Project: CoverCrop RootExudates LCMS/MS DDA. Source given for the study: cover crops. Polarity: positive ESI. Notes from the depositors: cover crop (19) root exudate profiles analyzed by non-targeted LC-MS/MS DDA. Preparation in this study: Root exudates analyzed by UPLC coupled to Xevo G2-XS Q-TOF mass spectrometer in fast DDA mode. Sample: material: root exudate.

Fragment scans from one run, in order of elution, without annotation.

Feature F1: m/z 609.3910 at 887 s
{"msms": [[221.0916, 100], [560.3761, 65], [238.1246, 50], [323.1122, 43], [568.8483, 32], [237.1122, 30], [127.0682, 29], [286.1115, 29], [561.8466, 26], [238.9901, 22], [241.9322, 22], [579.7758, 22]]}

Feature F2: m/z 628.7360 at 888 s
{"msms": [[435.0770, 100], [137.0589, 70], [542.0103, 64], [280.2037, 61], [329.0044, 58], [463.0519, 58], [611.5686, 58], [529.4564, 55], [582.4326, 55], [587.5494, 55]]}

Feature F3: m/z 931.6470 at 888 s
{"msms": [[931.6445, 100], [610.4352, 10], [598.9694, 8], [564.4062, 8], [514.9654, 8], [786.6610, 6], [327.1879, 6], [243.0691, 5], [801.6890, 5], [870.9197, 5], [580.1567, 5]]}

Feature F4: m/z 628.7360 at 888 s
{"msms": [[235.1367, 100], [357.1393, 61], [609.5178, 61], [328.2032, 58], [593.5835, 58], [258.1911, 55], [300.2962, 55], [416.1877, 55], [574.0393, 55], [583.1800, 55]]}

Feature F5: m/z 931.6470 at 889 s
{"msms": [[341.7759, 100], [718.6022, 100], [724.4882, 86], [780.6966, 86]]}

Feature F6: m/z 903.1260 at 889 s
{"msms": [[903.1211, 100], [862.9523, 7], [188.0414, 6], [347.2727, 4], [575.9606, 3], [808.8455, 3], [687.1205, 3], [894.2075, 3], [790.4830, 3], [807.2522, 2], [697.9425, 2], [869.5383, 2], [886.9561, 2]]}

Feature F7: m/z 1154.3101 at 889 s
{"msms": [[1154.3173, 100], [682.4171, 41], [283.0638, 28], [1037.8920, 25], [705.7094, 24], [340.0036, 23], [904.6263, 22], [1141.1235, 21]]}

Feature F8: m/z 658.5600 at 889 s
{"msms": [[658.5569, 100], [287.1282, 64], [320.2521, 54], [387.1937, 48], [499.1662, 48], [445.2793, 46], [337.0336, 36], [409.1175, 36], [576.9565, 34], [415.2715, 28], [464.0208, 28], [576.9188, 28], [89.0601, 27], [117.0556, 27], [320.2740, 27], [331.6657, 27]]}

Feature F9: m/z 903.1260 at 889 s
{"msms": [[903.1227, 100], [845.7272, 3], [876.5927, 3], [835.8415, 2], [430.1306, 2], [325.9832, 2], [454.9209, 2], [594.9352, 2], [709.2067, 2], [843.6027, 2], [855.2023, 2]]}

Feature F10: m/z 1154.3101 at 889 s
{"msms": [[1154.3090, 100], [1112.9761, 13], [559.3228, 7], [969.1984, 6], [916.8745, 6]]}

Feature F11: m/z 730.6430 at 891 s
{"msms": [[453.1774, 100], [699.4777, 42], [488.3161, 38], [543.3125, 33], [505.8339, 32], [683.5333, 32], [719.4451, 32], [263.1663, 30], [613.6021, 30], [393.3136, 29]]}

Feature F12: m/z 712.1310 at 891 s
{"msms": [[712.1343, 100], [667.2612, 9], [558.3821, 6], [619.4197, 6]]}

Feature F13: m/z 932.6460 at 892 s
{"msms": [[932.6478, 100], [345.1428, 6], [273.1845, 5], [779.2680, 4], [246.8648, 3], [613.6357, 3], [707.4424, 3], [776.4153, 3], [887.2233, 3], [773.6148, 3], [876.5283, 3]]}

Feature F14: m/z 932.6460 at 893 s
{"msms": [[932.6480, 100], [798.6084, 4], [918.7786, 4], [826.7224, 3], [367.2716, 3], [761.5654, 3], [639.1202, 2]]}

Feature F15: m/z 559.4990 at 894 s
{"msms": [[414.9464, 100], [85.1074, 77], [317.1731, 59], [514.3990, 51], [126.9742, 49], [187.1065, 46], [425.1287, 46]]}

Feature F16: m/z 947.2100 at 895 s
{"msms": [[947.2095, 100], [102.9729, 7], [243.9448, 6], [593.4153, 5], [907.8845, 5], [917.4983, 4]]}

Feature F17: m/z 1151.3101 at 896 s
{"msms": [[1151.3031, 100], [281.0477, 8], [766.8250, 6], [147.0700, 6], [431.0818, 5], [669.3241, 4], [821.9547, 4], [372.1102, 4], [1097.3162, 4], [371.0913, 4], [1028.2001, 4]]}

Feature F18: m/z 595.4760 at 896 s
{"msms": [[123.9447, 100], [158.9619, 67], [189.0180, 51], [322.2512, 51], [243.1727, 39]]}

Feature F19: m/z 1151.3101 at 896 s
{"msms": [[431.0820, 100], [322.9962, 97], [1084.9164, 91], [910.6424, 74], [1008.8615, 68], [325.0825, 56], [395.7439, 56], [445.1250, 56], [1105.9955, 56], [430.0928, 53], [944.4791, 53]]}

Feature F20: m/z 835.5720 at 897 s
{"msms": [[835.5629, 100], [787.5442, 15], [311.3392, 13], [465.0193, 13], [370.1487, 12], [640.4189, 9], [667.4487, 9], [437.2265, 8], [603.4191, 8], [818.7562, 8], [302.0668, 8], [642.3380, 8], [787.0518, 8], [794.8271, 8]]}

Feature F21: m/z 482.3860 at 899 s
{"msms": [[441.3041, 100], [441.2852, 28], [283.1732, 14], [305.1220, 10], [284.1797, 8], [321.1565, 7], [159.0664, 7], [89.0618, 7], [135.1002, 6], [74.0985, 6], [229.1126, 6], [338.9199, 6], [442.3324, 6], [89.0563, 5], [195.1028, 5], [442.2992, 5]]}

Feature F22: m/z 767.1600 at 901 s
{"msms": [[767.1584, 100], [281.0576, 39], [537.9504, 16], [688.2275, 15], [695.4665, 14], [486.9802, 13], [686.9656, 13], [638.9480, 10], [372.1959, 9], [400.8959, 9]]}

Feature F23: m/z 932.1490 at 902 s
{"msms": [[932.1452, 100], [915.6393, 2], [175.1318, 1], [374.3143, 1], [636.4875, 1], [879.7393, 1], [601.5125, 1], [581.9440, 1], [411.2848, 1], [456.0759, 1], [550.8831, 1], [766.5327, 1], [850.8701, 1], [213.9661, 1]]}

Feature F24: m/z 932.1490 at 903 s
{"msms": [[932.1407, 100], [577.4412, 3], [523.3773, 3], [873.5622, 2], [281.0167, 2], [428.8766, 2], [581.1232, 2], [378.2794, 2], [608.1578, 2], [598.6192, 2], [728.7902, 1], [890.0868, 1], [899.1848, 1]]}

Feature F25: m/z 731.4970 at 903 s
{"msms": [[731.4863, 100], [458.3604, 9], [718.0944, 7], [559.4824, 5], [231.0984, 4], [692.4955, 4], [115.0756, 4], [417.6612, 4]]}

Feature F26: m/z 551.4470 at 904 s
{"msms": [[534.3813, 100], [468.9467, 66], [295.3051, 59], [89.0550, 56]]}

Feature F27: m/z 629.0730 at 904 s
{"msms": [[385.1919, 100], [568.2994, 80], [415.2674, 70], [391.2593, 65], [589.4240, 63], [459.1178, 60], [495.2640, 60], [538.5084, 58], [331.1065, 50], [447.3185, 50], [477.4779, 50], [578.6835, 50], [305.9327, 48], [206.8957, 45], [341.0917, 45], [368.0734, 45], [530.9357, 45]]}

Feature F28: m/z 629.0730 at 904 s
{"msms": [[589.1883, 100], [430.4392, 98], [317.0261, 57], [454.9276, 57], [248.2335, 55], [177.1175, 52], [431.4135, 50], [173.1142, 48], [221.1299, 45], [217.9861, 43], [223.0641, 43], [467.0773, 43]]}

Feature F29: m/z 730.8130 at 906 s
{"msms": [[324.1009, 100], [413.8759, 76], [521.2933, 44], [193.0842, 42], [539.7301, 42], [443.1001, 41], [578.9004, 37], [431.1076, 36], [326.9869, 34], [475.9533, 34], [585.4855, 34], [233.0308, 30], [273.0752, 30], [605.9684, 30]]}

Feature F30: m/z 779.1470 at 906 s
{"msms": [[779.1515, 100], [315.1348, 20], [671.4998, 12], [750.8659, 12], [260.1776, 11], [462.3347, 11], [685.5300, 10], [373.2361, 9], [559.4567, 8], [579.2046, 8], [707.6948, 8], [765.2061, 8]]}

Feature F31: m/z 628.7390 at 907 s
{"msms": [[177.1177, 100], [415.2470, 65], [447.8624, 52], [626.7326, 40], [331.0811, 35], [107.9680, 32], [430.3871, 32], [472.2905, 32], [574.9796, 32], [595.1750, 32], [321.2195, 30]]}

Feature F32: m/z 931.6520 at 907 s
{"msms": [[931.6545, 100], [447.8776, 6], [215.0493, 5], [731.1629, 5], [856.6873, 4], [926.0876, 4], [886.7797, 4], [901.1143, 4], [746.5464, 4], [836.5806, 4], [690.1914, 3], [871.2569, 3]]}

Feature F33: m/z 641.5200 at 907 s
{"msms": [[158.9751, 100], [406.0712, 90], [320.0203, 72], [360.0149, 72], [160.0752, 65], [315.9099, 62], [330.0482, 62]]}

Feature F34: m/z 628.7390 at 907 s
{"msms": [[459.0171, 100], [109.0937, 92], [588.5184, 78], [597.4095, 71], [371.1840, 57], [371.2433, 57], [380.2556, 53], [582.4595, 53], [548.3743, 51], [359.3444, 49], [508.7096, 47], [416.2589, 43], [583.4363, 41], [133.0809, 37], [592.5093, 37]]}

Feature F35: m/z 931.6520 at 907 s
{"msms": [[301.1398, 100], [773.6705, 91], [219.1572, 65], [548.9817, 65], [369.3711, 62], [733.0179, 62], [914.7752, 59], [482.2938, 56], [766.4142, 53]]}

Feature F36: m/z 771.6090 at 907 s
{"msms": [[771.6096, 100], [508.1235, 17], [266.1735, 9], [599.5041, 8], [339.2553, 7], [410.2289, 7], [383.2012, 7], [744.1472, 7], [223.0622, 6], [508.3326, 6], [409.8708, 6], [119.9579, 5], [412.1795, 5], [577.5153, 5], [626.9477, 5]]}

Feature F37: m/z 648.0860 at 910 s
{"msms": [[488.3350, 100], [117.0992, 84], [255.2420, 75], [346.2081, 48], [283.2597, 45], [343.1047, 45], [336.2237, 43], [566.9634, 38], [565.2784, 36], [602.3643, 34], [639.7706, 34], [203.0779, 32], [311.2506, 32], [391.2135, 32], [636.2167, 32]]}

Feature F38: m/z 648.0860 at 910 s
{"msms": [[561.0239, 100], [217.0538, 72], [629.4260, 52], [340.6623, 50], [449.0617, 50], [267.1924, 43], [269.2458, 43], [307.0322, 43], [334.9384, 43], [453.2259, 43], [353.2304, 41], [365.0010, 41], [437.9356, 39]]}

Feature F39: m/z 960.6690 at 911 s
{"msms": [[960.6669, 100], [946.0422, 7], [776.9614, 6], [892.6409, 5], [900.7333, 5], [727.4668, 5], [681.5291, 4]]}

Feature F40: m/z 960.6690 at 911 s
{"msms": [[960.6675, 100], [617.3777, 8], [756.5741, 8], [790.8840, 6], [885.9166, 6], [259.0963, 6], [176.1383, 6], [629.5906, 6], [524.8356, 5]]}

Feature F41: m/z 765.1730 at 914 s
{"msms": [[765.1781, 100], [370.8210, 10], [520.1622, 9], [654.4649, 7], [437.0911, 6], [720.5153, 6], [360.0623, 5], [457.2402, 5], [709.4022, 5], [221.1107, 5]]}

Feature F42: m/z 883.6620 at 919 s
{"msms": [[883.6634, 100], [487.3272, 18], [802.9408, 17], [635.2549, 15], [289.0579, 12], [457.1729, 12]]}

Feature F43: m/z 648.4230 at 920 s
{"msms": [[607.4225, 100], [464.8708, 96], [291.9162, 87], [386.4095, 56], [389.6990, 48], [428.9384, 44], [518.7186, 42], [608.4558, 42], [327.0409, 40], [506.3194, 40], [588.3619, 40], [635.1321, 40], [635.9470, 40], [126.1327, 38], [309.1032, 38], [422.8259, 38], [621.4003, 38], [632.3936, 38]]}

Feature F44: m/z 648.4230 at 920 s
{"msms": [[594.6910, 100], [609.5501, 23], [171.1008, 22], [646.0920, 21], [559.8817, 20], [428.7825, 19], [636.5414, 19], [245.0837, 18], [556.9619, 18], [571.5065, 16], [608.9785, 16], [620.4301, 15], [636.2446, 14], [636.7504, 14]]}

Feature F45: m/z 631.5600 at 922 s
{"msms": [[499.1295, 100], [260.0132, 93], [526.3136, 90], [604.3337, 83], [310.7235, 80], [420.8564, 67], [479.3858, 67], [615.6208, 67], [361.2235, 63], [387.1371, 60], [550.9403, 60]]}

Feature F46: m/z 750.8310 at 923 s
{"msms": [[750.8416, 100], [496.4242, 8], [656.9351, 8], [710.5479, 8], [406.9995, 7], [283.2656, 7], [462.1338, 5], [208.9177, 5], [311.2864, 5], [383.2054, 5], [219.1256, 4], [623.1526, 4]]}

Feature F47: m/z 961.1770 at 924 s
{"msms": [[961.1639, 100], [451.2052, 4], [757.2747, 2], [798.9275, 2], [518.9284, 2], [699.5132, 2], [897.3844, 2], [800.5638, 2], [933.6504, 2], [637.0742, 2], [804.0101, 2], [893.8558, 2]]}

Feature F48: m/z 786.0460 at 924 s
{"msms": [[786.0549, 100], [411.3401, 13], [402.1033, 12], [465.1686, 12], [547.1414, 12], [379.9221, 11], [671.8669, 11], [287.0521, 11], [434.1820, 11], [759.4486, 11], [664.3266, 10], [742.9586, 10]]}

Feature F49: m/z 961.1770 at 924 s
{"msms": [[673.5482, 100], [490.6924, 92], [292.0429, 85], [943.6436, 85], [915.0281, 81], [959.6534, 77], [320.1877, 73], [509.4409, 73], [952.1902, 73], [283.2988, 69], [793.0252, 69]]}

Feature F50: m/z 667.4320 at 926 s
{"msms": [[285.0853, 100], [283.2751, 75], [286.1176, 61], [254.2644, 44], [588.5259, 42], [271.0878, 27], [260.9316, 24], [371.2231, 24], [527.7438, 24], [582.3526, 22], [242.9199, 21], [586.9550, 21]]}

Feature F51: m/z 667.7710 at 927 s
{"msms": [[268.2272, 100], [464.9579, 100], [313.1790, 86], [356.1964, 82]]}

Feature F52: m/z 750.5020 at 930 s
{"msms": [[750.5041, 100], [607.3830, 10], [256.9966, 8], [553.8782, 6], [511.7060, 6], [484.9862, 6], [415.2247, 6], [112.0971, 5], [663.4427, 5], [163.1566, 4], [551.3246, 4], [607.4035, 4], [729.9843, 4]]}

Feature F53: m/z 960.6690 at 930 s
{"msms": [[960.6792, 100], [731.1735, 6], [655.1630, 6], [599.5270, 5], [151.0688, 4], [673.4473, 4]]}

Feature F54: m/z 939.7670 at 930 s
{"msms": [[939.7602, 100], [848.9962, 20], [641.5300, 15], [328.9618, 9], [741.0697, 8], [233.9068, 7], [279.0847, 6], [800.9144, 6], [851.0521, 5]]}

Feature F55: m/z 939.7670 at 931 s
{"msms": [[939.7783, 100], [856.8843, 10], [685.7737, 9], [360.2214, 9], [898.7063, 9], [407.3087, 7], [743.2747, 7], [936.2921, 6], [844.5602, 6]]}

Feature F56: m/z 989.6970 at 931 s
{"msms": [[989.6858, 100], [802.0020, 5], [327.1400, 4], [675.5012, 4], [327.2086, 4], [646.1295, 3], [701.1178, 3]]}

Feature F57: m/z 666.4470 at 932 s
{"msms": [[554.3355, 100], [501.3020, 68], [496.2657, 60], [553.3621, 49], [411.0954, 47], [389.1892, 39], [439.2762, 31], [636.1894, 30], [216.0287, 29], [389.2307, 26], [662.3186, 26], [497.2570, 25], [584.9672, 24], [610.3917, 24], [610.4119, 24], [186.1303, 23], [449.4438, 23], [186.1172, 21]]}

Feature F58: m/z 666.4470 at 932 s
{"msms": [[554.3256, 100], [498.3116, 97], [553.3455, 73], [409.2746, 63], [554.3481, 60], [609.4046, 51], [496.1738, 39], [640.9241, 29], [380.2474, 28], [284.9802, 22], [287.1270, 22], [469.3185, 21], [185.2270, 20], [610.3984, 19], [633.4208, 19], [85.0598, 18], [387.2351, 18], [253.9917, 18]]}

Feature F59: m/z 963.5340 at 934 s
{"msms": [[686.4379, 100], [685.4326, 93], [301.0773, 65], [685.4569, 63], [963.5418, 21], [582.6602, 13], [882.9028, 8], [302.0783, 6], [671.1953, 6], [584.4739, 6], [687.4570, 6], [653.5112, 5], [763.7237, 5]]}

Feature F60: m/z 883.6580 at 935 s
{"msms": [[883.6486, 100], [729.5665, 18], [555.8748, 13], [221.1155, 11], [221.1253, 10], [549.1216, 10], [591.3741, 9], [646.0047, 8]]}
